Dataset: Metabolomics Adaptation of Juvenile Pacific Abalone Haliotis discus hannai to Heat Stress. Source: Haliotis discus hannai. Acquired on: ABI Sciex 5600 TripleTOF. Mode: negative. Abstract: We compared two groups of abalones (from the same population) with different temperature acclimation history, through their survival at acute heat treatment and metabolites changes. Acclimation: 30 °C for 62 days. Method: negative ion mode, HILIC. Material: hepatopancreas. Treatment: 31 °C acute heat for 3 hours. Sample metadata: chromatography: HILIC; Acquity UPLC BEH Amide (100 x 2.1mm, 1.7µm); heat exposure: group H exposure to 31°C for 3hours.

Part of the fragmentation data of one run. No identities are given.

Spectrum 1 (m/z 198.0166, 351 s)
67.030 ... 999
118.046 ... 999
60.019 ... 856
65.003 ... 856
82.071 ... 856
84.047 ... 856
95.976 ... 856
96.960 ... 856
97.065 ... 856
111.004 ... 856
112.007 ... 856
171.066 ... 856

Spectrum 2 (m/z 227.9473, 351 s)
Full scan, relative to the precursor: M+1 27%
42.001 ... 999
82.064 ... 999
83.931 ... 999
87.005 ... 999
96.968 ... 999
99.930 ... 999
128.029 ... 999
146.067 ... 999
183.942 ... 999
59.010 ... 856
61.989 ... 856
65.014 ... 856
78.958 ... 856
79.954 ... 856
83.025 ... 856
85.033 ... 856
91.029 ... 856
95.016 ... 856

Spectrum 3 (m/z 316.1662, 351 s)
59.014 ... 999
220.146 ... 999
238.152 ... 999
256.232 ... 999
57.976 ... 500
61.990 ... 500
85.026 ... 500
141.063 ... 500
143.122 ... 500
152.029 ... 500
166.060 ... 500
223.031 ... 500
224.029 ... 500
71.012 ... 428
72.999 ... 428
78.955 ... 428
86.040 ... 428
89.100 ... 428

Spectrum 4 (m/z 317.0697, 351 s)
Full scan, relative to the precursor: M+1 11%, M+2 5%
225.010 ... 999
80.966 ... 417
164.986 ... 276
85.026 ... 149
94.983 ... 149
78.986 ... 100
79.955 ... 100
122.975 ... 100
125.020 ... 100
148.987 ... 100
152.988 ... 100
179.001 ... 100
59.015 ... 50
71.016 ... 50
101.029 ... 50
106.974 ... 50
127.039 ... 50
134.963 ... 50

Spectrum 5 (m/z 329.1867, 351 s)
293.153 ... 999
317.057 ... 999
98.021 ... 666
229.154 ... 666
311.162 ... 666
59.017 ... 333
80.968 ... 333
94.004 ... 333
127.055 ... 333
141.011 ... 333
145.104 ... 333
164.968 ... 333
183.026 ... 333
197.122 ... 333
225.016 ... 333
269.205 ... 333
61.992 ... 285
66.034 ... 285

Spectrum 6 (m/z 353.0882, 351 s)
59.015 ... 999
96.961 ... 999
188.934 ... 999
201.030 ... 999
74.990 ... 500
79.959 ... 500
94.032 ... 500
122.971 ... 500
127.030 ... 500
145.048 ... 500
159.021 ... 500
191.061 ... 500
42.001 ... 428
72.990 ... 428
76.974 ... 428
81.033 ... 428
85.028 ... 428
87.010 ... 428

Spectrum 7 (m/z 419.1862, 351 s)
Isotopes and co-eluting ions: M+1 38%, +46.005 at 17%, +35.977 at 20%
61.990 ... 999
356.219 ... 999
87.007 ... 400
100.041 ... 400
126.059 ... 400
145.021 ... 400
150.055 ... 400
152.072 ... 400
112.038 ... 200
115.000 ... 200
124.008 ... 200
161.060 ... 200
168.070 ... 200
183.039 ... 200
227.098 ... 200
255.086 ... 200
315.063 ... 200
337.061 ... 200

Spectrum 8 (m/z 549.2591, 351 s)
514.198 ... 999
61.991 ... 666
145.060 ... 666
179.057 ... 333
383.112 ... 333
385.007 ... 333
461.162 ... 333
467.121 ... 333
486.250 ... 333
531.197 ... 333
78.920 ... 285
222.997 ... 285
224.002 ... 285
227.057 ... 285
232.976 ... 285
362.956 ... 285
364.974 ... 285
365.227 ... 285

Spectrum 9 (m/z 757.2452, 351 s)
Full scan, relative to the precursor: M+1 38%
202.024 ... 999
512.196 ... 500
528.987 ... 500
549.243 ... 500
611.274 ... 500
696.981 ... 500
739.375 ... 500
754.893 ... 500
61.990 ... 428
96.960 ... 428
139.027 ... 428
141.016 ... 428
145.055 ... 428
189.035 ... 428
197.028 ... 428
214.079 ... 428
224.006 ... 428
265.084 ... 428

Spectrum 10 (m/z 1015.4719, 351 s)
356.208 ... 999
664.288 ... 999
757.219 ... 999
665.299 ... 500
812.466 ... 500
895.903 ... 500
896.029 ... 500
147.011 ... 428
211.096 ... 428
227.053 ... 428
313.103 ... 428
317.052 ... 428
357.036 ... 428
376.122 ... 428
429.146 ... 428
517.038 ... 428
694.472 ... 428
697.082 ... 428

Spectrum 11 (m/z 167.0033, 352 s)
42.000 ... 999
127.053 ... 999
68.999 ... 500
100.046 ... 500
120.942 ... 500
148.969 ... 500
58.030 ... 428
60.995 ... 428
62.987 ... 428
74.032 ... 428
79.028 ... 428
79.960 ... 428
82.026 ... 428
82.971 ... 428
84.016 ... 428
96.005 ... 428
99.055 ... 428
110.020 ... 428

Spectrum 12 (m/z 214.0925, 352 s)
41.999 ... 999
57.975 ... 666
82.067 ... 666
170.156 ... 666
74.028 ... 333
100.075 ... 333
111.053 ... 333
52.017 ... 285
72.007 ... 285
81.044 ... 285
83.051 ... 285
87.002 ... 285
114.019 ... 285
123.040 ... 285
125.010 ... 285
126.018 ... 285
130.087 ... 285
138.025 ... 285

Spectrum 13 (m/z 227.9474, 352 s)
99.926 ... 999
137.944 ... 500
146.060 ... 500
167.970 ... 500
211.133 ... 500
41.998 ... 428
58.031 ... 428
68.994 ... 428
83.066 ... 428
83.930 ... 428
85.033 ... 428
92.995 ... 428
96.003 ... 428
99.010 ... 428
100.062 ... 428
102.027 ... 428
109.945 ... 428
111.071 ... 428

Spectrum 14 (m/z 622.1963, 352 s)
124.004 ... 999
129.095 ... 999
223.993 ... 999
335.072 ... 999
457.978 ... 999
518.004 ... 999
80.966 ... 856
85.029 ... 856
99.049 ... 856
111.081 ... 856
114.998 ... 856
118.057 ... 856
145.065 ... 856
182.033 ... 856
183.028 ... 856
201.118 ... 856
202.060 ... 856
267.984 ... 856

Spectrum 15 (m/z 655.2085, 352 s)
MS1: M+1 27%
122.979 ... 999
124.002 ... 999
496.176 ... 999
512.988 ... 999
573.060 ... 999
595.423 ... 999
622.173 ... 999
653.132 ... 999
196.001 ... 856
202.018 ... 856
221.044 ... 856
243.026 ... 856
243.976 ... 856
256.979 ... 856
272.074 ... 856
282.031 ... 856
283.021 ... 856
429.000 ... 856

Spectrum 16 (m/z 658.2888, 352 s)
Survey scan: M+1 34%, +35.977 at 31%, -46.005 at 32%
61.990 ... 999
655.159 ... 802
494.190 ... 656
554.194 ... 656
145.055 ... 262
163.065 ... 262
264.026 ... 262
205.998 ... 131
265.091 ... 131
267.991 ... 131
306.113 ... 131
326.116 ... 131
328.990 ... 131
429.955 ... 131
494.000 ... 131
500.298 ... 131
512.177 ... 131
598.242 ... 131

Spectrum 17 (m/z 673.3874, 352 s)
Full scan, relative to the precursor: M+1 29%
629.330 ... 999
329.186 ... 603
61.989 ... 112
611.301 ... 112
671.242 ... 112
180.115 ... 56
261.113 ... 56
311.169 ... 56
373.217 ... 56
452.141 ... 56
494.174 ... 56
610.329 ... 56
628.981 ... 56
629.118 ... 56
643.200 ... 56
655.328 ... 56
658.159 ... 56
658.267 ... 56

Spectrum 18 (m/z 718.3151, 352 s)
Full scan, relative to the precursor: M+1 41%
673.355 ... 999
163.056 ... 643
235.081 ... 482
265.093 ... 482
325.115 ... 482
629.326 ... 482
718.315 ... 482
101.024 ... 321
145.058 ... 321
329.199 ... 321
494.184 ... 321
554.220 ... 321
142.054 ... 161
221.062 ... 161
266.145 ... 161
304.056 ... 161
334.995 ... 161
512.142 ... 161

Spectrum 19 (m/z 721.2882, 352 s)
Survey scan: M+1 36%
61.990 ... 999
145.051 ... 103
265.093 ... 103
325.122 ... 103
389.096 ... 103
494.184 ... 103
512.193 ... 103
519.111 ... 103
554.210 ... 103
661.111 ... 103
718.315 ... 103
101.023 ... 88
122.979 ... 88
129.051 ... 88
163.065 ... 88
189.035 ... 88
219.082 ... 88
225.016 ... 88

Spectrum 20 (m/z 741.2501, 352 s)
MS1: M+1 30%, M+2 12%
145.062 ... 999
721.263 ... 999
61.991 ... 500
203.012 ... 500
313.110 ... 500
499.063 ... 500
619.043 ... 500
681.042 ... 500
697.349 ... 500
100.042 ... 428
107.026 ... 428
184.062 ... 428
196.100 ... 428
202.022 ... 428
224.006 ... 428
269.099 ... 428
273.143 ... 428
299.034 ... 428

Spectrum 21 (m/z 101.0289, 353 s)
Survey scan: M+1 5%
60.997 ... 999
42.000 ... 500
59.986 ... 428

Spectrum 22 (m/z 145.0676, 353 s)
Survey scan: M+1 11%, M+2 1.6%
41.999 ... 999
84.044 ... 131
58.029 ... 113
74.022 ... 93
60.991 ... 68
127.050 ... 61
41.004 ... 48
56.996 ... 38
82.030 ... 38
109.041 ... 38
40.021 ... 29
55.020 ... 29
67.032 ... 29
73.031 ... 29
128.036 ... 29
44.014 ... 19
70.029 ... 19
71.023 ... 19

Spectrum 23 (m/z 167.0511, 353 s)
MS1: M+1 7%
42.001 ... 999
148.970 ... 666
59.989 ... 333
68.995 ... 333
79.026 ... 333
84.046 ... 333
95.030 ... 333
100.039 ... 333
101.069 ... 333
120.948 ... 333
127.053 ... 333
50.002 ... 285
52.019 ... 285
54.034 ... 285
59.014 ... 285
60.997 ... 285
73.028 ... 285
82.030 ... 285

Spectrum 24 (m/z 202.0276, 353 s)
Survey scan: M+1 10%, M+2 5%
94.028 ... 999
106.981 ... 155
79.958 ... 124
59.014 ... 116
80.964 ... 70
66.037 ... 14
73.032 ... 14
86.015 ... 14
100.042 ... 14
102.055 ... 14
110.022 ... 14
114.090 ... 14
127.050 ... 14
130.034 ... 14
143.024 ... 14
41.005 ... 12
41.998 ... 12
43.021 ... 12

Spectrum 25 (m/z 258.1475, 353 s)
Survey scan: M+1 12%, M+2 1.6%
83.049 ... 999
130.084 ... 321
81.033 ... 107
170.152 ... 86
112.074 ... 84
127.041 ... 53
126.054 ... 42
42.000 ... 32
82.064 ... 32
59.015 ... 21
61.985 ... 21
84.052 ... 21
131.093 ... 21
196.131 ... 21
240.126 ... 21
53.040 ... 11
80.049 ... 11
99.022 ... 11

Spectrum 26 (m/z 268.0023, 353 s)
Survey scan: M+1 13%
94.029 ... 999
83.051 ... 143
106.980 ... 95
130.087 ... 95
108.044 ... 48
127.044 ... 48
176.016 ... 48
61.985 ... 41
70.033 ... 41
73.028 ... 41
76.974 ... 41
82.062 ... 41
87.010 ... 41
95.021 ... 41
111.010 ... 41
112.067 ... 41
113.036 ... 41
114.055 ... 41

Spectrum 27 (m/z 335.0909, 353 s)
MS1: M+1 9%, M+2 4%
171.004 ... 999
243.024 ... 649
78.958 ... 643
152.997 ... 203
96.968 ... 47
100.044 ... 15

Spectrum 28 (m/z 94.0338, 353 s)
40.020 ... 999
66.036 ... 500

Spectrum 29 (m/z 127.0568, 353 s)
42.003 ... 999
74.026 ... 856
82.031 ... 856
108.028 ... 856

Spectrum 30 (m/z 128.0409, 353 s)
42.001 ... 999
56.020 ... 856
76.966 ... 856

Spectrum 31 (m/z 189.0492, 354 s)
42.009 ... 999
126.913 ... 999
127.053 ... 999
145.033 ... 999
44.999 ... 856
56.992 ... 856
59.984 ... 856
61.989 ... 856
72.006 ... 856
82.973 ... 856
84.042 ... 856
104.030 ... 856
114.971 ... 856
143.071 ... 856
171.070 ... 856

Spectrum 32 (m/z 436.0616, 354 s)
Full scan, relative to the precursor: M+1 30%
124.010 ... 999
202.014 ... 999
94.031 ... 500
248.966 ... 500
254.021 ... 500
256.081 ... 500
294.005 ... 500
373.225 ... 500
61.988 ... 428
72.993 ... 428
110.022 ... 428
112.043 ... 428
115.003 ... 428
119.024 ... 428
130.059 ... 428
145.068 ... 428
148.977 ... 428
151.036 ... 428

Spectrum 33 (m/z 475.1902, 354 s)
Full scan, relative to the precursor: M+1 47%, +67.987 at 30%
311.080 ... 999
457.136 ... 999
61.989 ... 666
115.050 ... 666
133.011 ... 666
182.044 ... 666
249.053 ... 666
59.015 ... 333
124.037 ... 333
138.051 ... 333
145.067 ... 333
161.051 ... 333
175.030 ... 333
235.072 ... 333
239.012 ... 333
279.058 ... 333
289.039 ... 333
329.115 ... 333

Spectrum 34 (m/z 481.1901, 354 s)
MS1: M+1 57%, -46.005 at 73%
124.004 ... 999
145.058 ... 999
113.024 ... 500
311.087 ... 500
361.079 ... 500
61.987 ... 428
80.913 ... 428
101.075 ... 428
109.039 ... 428
110.056 ... 428
115.004 ... 428
122.973 ... 428
125.020 ... 428
125.999 ... 428
128.050 ... 428
134.037 ... 428
141.969 ... 428
152.987 ... 428

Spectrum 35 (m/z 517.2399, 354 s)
61.991 ... 999
124.008 ... 999
227.068 ... 999
499.145 ... 999
63.993 ... 500
100.003 ... 500
139.089 ... 500
161.040 ... 500
183.062 ... 500
184.050 ... 500
184.974 ... 500
209.059 ... 500
258.143 ... 500
282.031 ... 500
292.095 ... 500
330.121 ... 500
454.307 ... 500
72.987 ... 428

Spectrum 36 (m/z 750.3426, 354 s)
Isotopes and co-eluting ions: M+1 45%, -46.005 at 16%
313.103 ... 999
706.127 ... 999
71.019 ... 856
96.957 ... 856
113.027 ... 856
143.033 ... 856
145.013 ... 856
174.047 ... 856
182.033 ... 856
200.053 ... 856
227.070 ... 856
234.058 ... 856
236.066 ... 856
249.062 ... 856
310.037 ... 856
325.102 ... 856
354.106 ... 856
365.015 ... 856

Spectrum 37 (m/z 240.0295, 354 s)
124.005 ... 999
224.022 ... 599
61.988 ... 400
79.957 ... 400
222.004 ... 200
65.996 ... 171
81.035 ... 171
82.031 ... 171
86.037 ... 171
92.023 ... 171
108.008 ... 171
109.041 ... 171
112.038 ... 171
113.030 ... 171
125.034 ... 171
127.053 ... 171
128.033 ... 171
130.990 ... 171

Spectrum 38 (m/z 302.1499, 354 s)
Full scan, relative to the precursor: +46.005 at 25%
61.989 ... 999
88.038 ... 666
152.067 ... 666
59.012 ... 333
68.994 ... 333
71.018 ... 333
79.961 ... 333
96.016 ... 333
124.011 ... 333
145.067 ... 333
180.008 ... 333
182.010 ... 333
186.117 ... 333
226.019 ... 333
267.106 ... 333
60.995 ... 285
74.025 ... 285
83.026 ... 285

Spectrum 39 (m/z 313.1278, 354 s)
145.061 ... 999
127.049 ... 358
109.043 ... 104
128.033 ... 78
83.050 ... 52
130.087 ... 52
167.043 ... 52
88.038 ... 26
91.023 ... 26
98.023 ... 26
100.083 ... 26
101.026 ... 26
125.039 ... 26
186.123 ... 26
269.218 ... 26
61.989 ... 22
71.015 ... 22
72.987 ... 22

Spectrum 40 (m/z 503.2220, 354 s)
61.989 ... 999
154.049 ... 999
112.035 ... 749
144.065 ... 500
374.075 ... 500
62.982 ... 250
72.993 ... 250
87.013 ... 250
100.045 ... 250
145.055 ... 250
156.033 ... 250
161.040 ... 250
183.081 ... 250
247.014 ... 250
335.036 ... 250
356.205 ... 250
358.131 ... 250
440.273 ... 250

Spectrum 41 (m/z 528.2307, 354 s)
145.061 ... 999
61.989 ... 465
142.049 ... 326
127.050 ... 195
262.095 ... 195
83.012 ... 130
119.039 ... 130
161.046 ... 130
179.061 ... 130
202.072 ... 130
220.071 ... 130
221.075 ... 130
89.019 ... 65
101.030 ... 65
109.042 ... 65
143.031 ... 65
146.046 ... 65
154.047 ... 65

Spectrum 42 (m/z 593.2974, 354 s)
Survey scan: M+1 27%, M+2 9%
203.100 ... 999
389.151 ... 429
87.009 ... 165
173.092 ... 165
549.278 ... 165
244.085 ... 124
61.989 ... 83
124.005 ... 83
129.103 ... 83
140.978 ... 83
144.071 ... 83
145.060 ... 83
150.054 ... 83
199.110 ... 83
500.307 ... 83
519.252 ... 83
528.282 ... 83
575.255 ... 83

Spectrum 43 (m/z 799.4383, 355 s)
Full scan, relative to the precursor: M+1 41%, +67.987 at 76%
341.121 ... 999
781.357 ... 999
383.148 ... 500
451.191 ... 500
463.159 ... 500
647.273 ... 500
693.335 ... 500
737.324 ... 500
739.286 ... 500
755.310 ... 500
796.855 ... 500
145.060 ... 428
179.055 ... 428
183.073 ... 428
223.993 ... 428
281.085 ... 428
330.077 ... 428
345.213 ... 428

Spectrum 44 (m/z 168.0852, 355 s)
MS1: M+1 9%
40.021 ... 999
57.976 ... 856
60.971 ... 856
65.015 ... 856
68.017 ... 856
71.010 ... 856
80.963 ... 856
97.991 ... 856
107.058 ... 856
120.946 ... 856
121.965 ... 856
124.035 ... 856
137.023 ... 856
152.920 ... 856

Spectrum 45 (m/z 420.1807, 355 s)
115.003 ... 999
154.049 ... 999
61.988 ... 666
71.012 ... 666
72.998 ... 666
100.042 ... 666
124.007 ... 666
145.102 ... 666
203.094 ... 666
258.179 ... 666
319.112 ... 666
346.025 ... 666
357.182 ... 666
74.025 ... 333
126.051 ... 333
270.999 ... 333
300.169 ... 333
301.120 ... 333

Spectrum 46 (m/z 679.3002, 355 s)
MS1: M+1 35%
626.273 ... 999
448.187 ... 120
451.161 ... 110
596.280 ... 70
332.092 ... 56
350.110 ... 56
418.186 ... 56
433.137 ... 56
154.056 ... 42
72.995 ... 28
216.051 ... 28
444.162 ... 28
539.266 ... 28
115.009 ... 14
130.025 ... 14
145.061 ... 14
208.111 ... 14
234.090 ... 14

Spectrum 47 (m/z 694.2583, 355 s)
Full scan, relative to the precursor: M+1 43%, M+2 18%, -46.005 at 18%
679.261 ... 999
61.989 ... 500
124.010 ... 500
166.020 ... 500
451.173 ... 500
104.038 ... 428
115.010 ... 428
136.000 ... 428
145.060 ... 428
178.069 ... 428
187.082 ... 428
191.065 ... 428
206.056 ... 428
218.980 ... 428
227.068 ... 428
242.026 ... 428
264.062 ... 428
501.968 ... 428

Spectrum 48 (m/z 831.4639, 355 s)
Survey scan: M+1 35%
787.410 ... 999
743.357 ... 379
443.230 ... 277
655.389 ... 111
694.227 ... 111
725.356 ... 111
769.359 ... 111
828.834 ... 111

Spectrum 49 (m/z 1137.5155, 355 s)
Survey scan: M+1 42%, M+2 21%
831.417 ... 999
787.398 ... 176
813.411 ... 54
443.230 ... 27
743.315 ... 27
771.329 ... 27
830.757 ... 27
831.162 ... 27
831.846 ... 27
191.047 ... 23
231.056 ... 23
298.164 ... 23
481.825 ... 23
531.278 ... 23
572.972 ... 23
595.046 ... 23
612.327 ... 23
653.200 ... 23

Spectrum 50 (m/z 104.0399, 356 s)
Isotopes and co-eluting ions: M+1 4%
74.028 ... 999
59.004 ... 400
42.037 ... 200
72.012 ... 200
74.882 ... 171

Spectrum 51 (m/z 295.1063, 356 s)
59.017 ... 999
97.029 ... 500
127.055 ... 500
163.060 ... 500
251.144 ... 500
253.094 ... 500
71.051 ... 428
72.997 ... 428
84.990 ... 428
87.011 ... 428
94.979 ... 428
111.019 ... 428
119.060 ... 428
126.043 ... 428
129.014 ... 428
138.020 ... 428
148.037 ... 428
153.007 ... 428

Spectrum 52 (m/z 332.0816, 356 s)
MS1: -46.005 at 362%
61.988 ... 999
124.004 ... 999
87.013 ... 666
182.008 ... 666
104.038 ... 333
127.050 ... 333
146.043 ... 333
164.081 ... 333
172.003 ... 333
205.039 ... 333
225.033 ... 333
60.018 ... 285
68.995 ... 285
71.014 ... 285
72.998 ... 285
74.024 ... 285
79.957 ... 285
101.017 ... 285

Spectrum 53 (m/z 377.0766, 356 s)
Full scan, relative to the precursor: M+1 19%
105.995 ... 999
166.062 ... 666
180.070 ... 666
224.073 ... 666
256.045 ... 666
272.086 ... 666
61.987 ... 333
74.024 ... 333
87.007 ... 333
98.017 ... 333
100.990 ... 333
113.027 ... 333
135.055 ... 333
137.064 ... 333
139.029 ... 333
143.038 ... 333
146.042 ... 333
154.999 ... 333

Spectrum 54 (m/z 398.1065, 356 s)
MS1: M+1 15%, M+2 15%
96.959 ... 999
104.035 ... 999
61.989 ... 666
293.042 ... 666
318.139 ... 666
249.013 ... 333
310.064 ... 333
334.098 ... 333
354.053 ... 333
74.024 ... 285
89.023 ... 285
106.037 ... 285
114.056 ... 285
120.010 ... 285
124.004 ... 285
127.087 ... 285
128.037 ... 285
131.044 ... 285

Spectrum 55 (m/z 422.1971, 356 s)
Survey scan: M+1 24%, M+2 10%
100.038 ... 999
157.070 ... 666
59.016 ... 333
101.027 ... 333
104.038 ... 333
119.040 ... 333
120.005 ... 333
142.048 ... 333
160.070 ... 333
198.108 ... 333
201.086 ... 333
378.142 ... 333
398.225 ... 333
61.984 ... 285
71.012 ... 285
72.997 ... 285
98.961 ... 285
101.998 ... 285

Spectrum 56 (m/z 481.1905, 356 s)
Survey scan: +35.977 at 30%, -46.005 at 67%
145.060 ... 999
260.077 ... 999
124.007 ... 500
158.051 ... 500
186.035 ... 500
237.912 ... 500
241.050 ... 500
308.132 ... 500
319.105 ... 500
320.112 ... 500
336.017 ... 500
362.105 ... 500
83.012 ... 428
98.023 ... 428
100.041 ... 428
102.030 ... 428
103.007 ... 428
104.037 ... 428

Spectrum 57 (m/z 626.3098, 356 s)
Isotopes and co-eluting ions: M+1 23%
448.194 ... 999
596.271 ... 604
418.186 ... 291
539.227 ... 205
386.188 ... 159
240.100 ... 131
100.007 ... 93
361.161 ... 93
104.037 ... 74
208.113 ... 74
145.055 ... 56
226.118 ... 56
270.116 ... 56

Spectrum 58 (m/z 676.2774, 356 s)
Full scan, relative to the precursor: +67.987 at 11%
626.274 ... 999
596.267 ... 141
418.186 ... 106
448.179 ... 106
305.128 ... 70
451.207 ... 70
539.224 ... 70
61.989 ... 35
145.058 ... 35
261.100 ... 35
386.194 ... 35
534.217 ... 35
613.350 ... 35
658.221 ... 35
87.009 ... 30
99.996 ... 30
109.032 ... 30
127.052 ... 30

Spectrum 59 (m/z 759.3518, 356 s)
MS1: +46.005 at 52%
407.136 ... 999
451.210 ... 999
613.249 ... 999
614.071 ... 999
729.333 ... 999
131.035 ... 856
142.053 ... 856
145.009 ... 856
146.042 ... 856
227.077 ... 856
245.068 ... 856
247.043 ... 856
248.109 ... 856
256.094 ... 856
262.970 ... 856
274.071 ... 856
278.115 ... 856
307.068 ... 856

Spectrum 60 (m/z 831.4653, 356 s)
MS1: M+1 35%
787.391 ... 999
443.248 ... 126
487.270 ... 63
743.393 ... 63
769.391 ... 63

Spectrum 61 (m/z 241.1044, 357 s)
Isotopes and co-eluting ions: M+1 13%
73.027 ... 999
114.965 ... 999
59.014 ... 666
61.989 ... 666
99.048 ... 666
225.033 ... 666
42.005 ... 333
89.023 ... 333
99.948 ... 333
101.024 ... 333
104.030 ... 333
125.021 ... 333
131.032 ... 333
158.966 ... 333
178.982 ... 333
222.863 ... 333
51.024 ... 285
57.031 ... 285

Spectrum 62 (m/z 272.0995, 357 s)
104.035 ... 999
145.067 ... 666
74.027 ... 333
79.956 ... 333
83.048 ... 333
99.923 ... 333
113.034 ... 333
127.049 ... 333
130.086 ... 333
138.012 ... 333
41.018 ... 285
41.999 ... 285
44.015 ... 285
59.013 ... 285
71.053 ... 285
72.010 ... 285
84.046 ... 285
87.006 ... 285

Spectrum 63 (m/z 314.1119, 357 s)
146.043 ... 999
74.022 ... 513
78.956 ... 162
140.015 ... 81
145.063 ... 81
254.018 ... 81
61.991 ... 40
104.040 ... 40
127.049 ... 40
128.039 ... 40
137.026 ... 40
153.998 ... 40
234.054 ... 40
251.066 ... 40
255.137 ... 40
270.054 ... 40
57.978 ... 35
59.031 ... 35

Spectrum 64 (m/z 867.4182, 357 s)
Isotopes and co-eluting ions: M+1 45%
595.255 ... 999
807.071 ... 999
864.630 ... 999
82.024 ... 856
85.028 ... 856
96.042 ... 856
140.005 ... 856
144.068 ... 856
153.034 ... 856
175.020 ... 856
197.042 ... 856
252.047 ... 856
259.087 ... 856
284.019 ... 856
289.072 ... 856
322.086 ... 856
332.120 ... 856
393.168 ... 856

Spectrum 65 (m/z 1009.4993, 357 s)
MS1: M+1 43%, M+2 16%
867.376 ... 999
666.274 ... 599
605.133 ... 200
648.250 ... 200
285.015 ... 171
287.066 ... 171
314.094 ... 171
528.189 ... 171
547.022 ... 171
548.499 ... 171
559.736 ... 171
560.591 ... 171
626.263 ... 171
627.284 ... 171
643.115 ... 171
654.174 ... 171
662.254 ... 171
675.118 ... 171

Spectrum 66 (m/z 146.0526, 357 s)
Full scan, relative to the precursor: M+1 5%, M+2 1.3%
74.024 ... 999
66.034 ... 160
43.003 ... 80
59.015 ... 80
61.990 ... 80
82.031 ... 40
60.994 ... 34

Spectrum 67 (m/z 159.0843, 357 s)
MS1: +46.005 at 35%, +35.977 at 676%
59.017 ... 999
60.995 ... 400
62.962 ... 400
98.062 ... 400
115.062 ... 400
42.000 ... 200
43.003 ... 200
57.038 ... 200
98.949 ... 200
61.990 ... 171
69.037 ... 171
71.009 ... 171
73.025 ... 171
74.026 ... 171
80.962 ... 171
81.965 ... 171
93.031 ... 171
126.936 ... 171

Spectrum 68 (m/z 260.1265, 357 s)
130.087 ... 999
83.044 ... 500
112.077 ... 500
127.034 ... 500
131.089 ... 500
170.150 ... 500
44.016 ... 428
60.015 ... 428
62.971 ... 428
75.011 ... 428
79.966 ... 428
80.966 ... 428
85.029 ... 428
98.023 ... 428
99.006 ... 428
113.082 ... 428
128.036 ... 428
137.043 ... 428

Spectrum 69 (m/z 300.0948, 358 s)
59.011 ... 999
74.025 ... 999
61.989 ... 500
85.030 ... 500
131.049 ... 500
144.073 ... 500
146.058 ... 500
224.027 ... 500
283.009 ... 500
297.148 ... 500
42.001 ... 428
94.978 ... 428
97.035 ... 428
100.077 ... 428
102.052 ... 428
104.038 ... 428
108.052 ... 428
113.034 ... 428

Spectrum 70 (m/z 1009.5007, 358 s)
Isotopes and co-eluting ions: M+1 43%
1006.298 ... 999
648.257 ... 666
666.288 ... 666

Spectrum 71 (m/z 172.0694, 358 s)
41.013 ... 999
42.000 ... 428
70.032 ... 428
78.963 ... 428
84.047 ... 428
112.038 ... 428

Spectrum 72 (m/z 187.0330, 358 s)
97.029 ... 999
125.024 ... 999
41.999 ... 500
59.015 ... 500
81.031 ... 500
83.044 ... 500
65.040 ... 428
71.052 ... 428
73.021 ... 428
82.030 ... 428
85.032 ... 428
97.909 ... 428
99.042 ... 428
111.020 ... 428
112.983 ... 428
115.050 ... 428

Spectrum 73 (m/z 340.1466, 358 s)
146.045 ... 999
74.022 ... 311
124.010 ... 208
145.062 ... 208
89.019 ... 104
111.007 ... 104
148.175 ... 104
184.063 ... 104
220.075 ... 104
66.034 ... 89
71.020 ... 89
72.006 ... 89
84.043 ... 89
85.024 ... 89
86.032 ... 89
88.001 ... 89
97.073 ... 89
100.020 ... 89

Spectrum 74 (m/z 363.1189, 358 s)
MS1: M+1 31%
61.990 ... 999
127.039 ... 400
59.011 ... 200
83.051 ... 200
99.044 ... 200
129.022 ... 200
169.083 ... 200
283.281 ... 200
327.185 ... 200
343.187 ... 200
41.997 ... 171
72.992 ... 171
74.024 ... 171
75.012 ... 171
87.007 ... 171
95.039 ... 171
96.970 ... 171
98.060 ... 171
